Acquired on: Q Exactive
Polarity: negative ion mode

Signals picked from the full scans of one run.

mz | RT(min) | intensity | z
403.071 | 7.21 | 7.0e4 | -
406.068 | 7.21 | 6.9e4 | -
345.059 | 7.21 | 6.9e4 | -
426.105 | 7.21 | 4.6e4 | -
509.096 | 7.21 | 4.1e4 | -
394.069 | 7.23 | 1.9e5 | -
470.105 | 7.23 | 6.4e4 | -
330.065 | 7.23 | 5.9e4 | -
275.022 | 7.23 | 4.9e4 | -
223.046 | 7.24 | 4.5e5 | -
304.045 | 7.24 | 4.3e5 | -
303.048 | 7.24 | 4.1e5 | -
189.041 | 7.24 | 3.5e5 | -
304.068 | 7.24 | 3.5e5 | -
393.085 | 7.24 | 3.3e5 | -
407.065 | 7.24 | 3.3e5 | -
127.004 | 7.24 | 3.2e5 | -
221.067 | 7.24 | 2.3e5 | -
277.057 | 7.24 | 2.0e5 | -
118.015 | 7.24 | 2.0e5 | -
143.035 | 7.24 | 1.9e5 | -
537.073 | 7.24 | 1.8e5 | -
288.976 | 7.24 | 1.7e5 | -
493.101 | 7.24 | 1.5e5 | -
275.041 | 7.24 | 1.4e5 | 1
319.049 | 7.24 | 1.3e5 | -
365.054 | 7.24 | 1.2e5 | -
305.070 | 7.24 | 1.2e5 | -
441.070 | 7.24 | 1.1e5 | -
367.071 | 7.24 | 1.1e5 | -
367.053 | 7.24 | 1.1e5 | -
161.046 | 7.24 | 1.0e5 | -
337.053 | 7.24 | 9.8e4 | -
333.059 | 7.24 | 9.5e4 | -
503.080 | 7.24 | 8.8e4 | -
316.056 | 7.24 | 8.4e4 | -
334.057 | 7.24 | 8.0e4 | -
348.039 | 7.24 | 7.7e4 | -
215.057 | 7.24 | 6.9e4 | -
251.078 | 7.24 | 6.7e4 | -
456.106 | 7.24 | 6.4e4 | -
192.034 | 7.24 | 6.3e4 | -
335.063 | 7.24 | 6.1e4 | -
317.053 | 7.24 | 6.1e4 | -
115.017 | 7.24 | 6.0e4 | -
349.043 | 7.24 | 5.9e4 | -
350.079 | 7.24 | 5.8e4 | -
437.094 | 7.24 | 5.4e4 | -
208.010 | 7.24 | 4.7e4 | -
315.059 | 7.24 | 4.4e4 | -
244.047 | 7.24 | 4.3e4 | -
263.041 | 7.24 | 4.3e4 | -
349.078 | 7.24 | 3.8e4 | -
345.047 | 7.26 | 1.6e5 | -
333.047 | 7.26 | 6.5e4 | -
536.107 | 7.26 | 4.7e4 | -
249.062 | 7.26 | 9.9e4 | -
449.106 | 7.26 | 7.4e4 | -
368.061 | 7.26 | 6.9e4 | -
201.004 | 7.26 | 5.7e4 | -
901.139 | 7.26 | 5.6e4 | -
361.042 | 7.26 | 5.3e4 | -
509.079 | 7.26 | 4.6e4 | -
406.081 | 7.26 | 4.4e4 | -
185.082 | 7.26 | 4.2e4 | -
375.039 | 7.28 | 6.9e4 | -
151.061 | 7.29 | 3.3e5 | -
245.031 | 7.29 | 2.1e5 | -
346.060 | 7.29 | 1.6e5 | -
219.015 | 7.29 | 1.5e5 | -
393.049 | 7.29 | 1.0e5 | -
504.079 | 7.29 | 1.0e5 | -
191.011 | 7.29 | 8.5e4 | -
129.014 | 7.29 | 6.3e4 | -
156.031 | 7.29 | 5.6e4 | -
174.017 | 7.29 | 4.9e4 | -
538.077 | 7.29 | 4.7e4 | -
199.025 | 7.29 | 4.4e4 | -
555.086 | 7.29 | 3.9e4 | -
300.037 | 7.29 | 3.8e4 | -
172.033 | 7.29 | 3.8e4 | -
114.020 | 7.31 | 4.1e5 | -
176.020 | 7.31 | 2.7e5 | -
351.075 | 7.31 | 1.4e5 | -
380.053 | 7.31 | 1.2e5 | -
389.054 | 7.31 | 9.6e4 | -
245.078 | 7.31 | 6.1e4 | -
273.025 | 7.31 | 5.7e4 | -
341.037 | 7.31 | 4.4e4 | -
390.037 | 7.33 | 3.9e5 | -
270.102 | 7.33 | 1.6e5 | -
273.073 | 7.33 | 1.5e5 | -
392.064 | 7.33 | 9.0e4 | -
379.034 | 7.34 | 2.1e5 | -
374.055 | 7.34 | 1.5e5 | -
361.023 | 7.34 | 1.1e5 | -
104.036 | 7.34 | 1.0e5 | -
372.972 | 7.34 | 9.8e4 | -
869.114 | 7.34 | 6.6e4 | -
378.037 | 7.34 | 5.2e4 | -
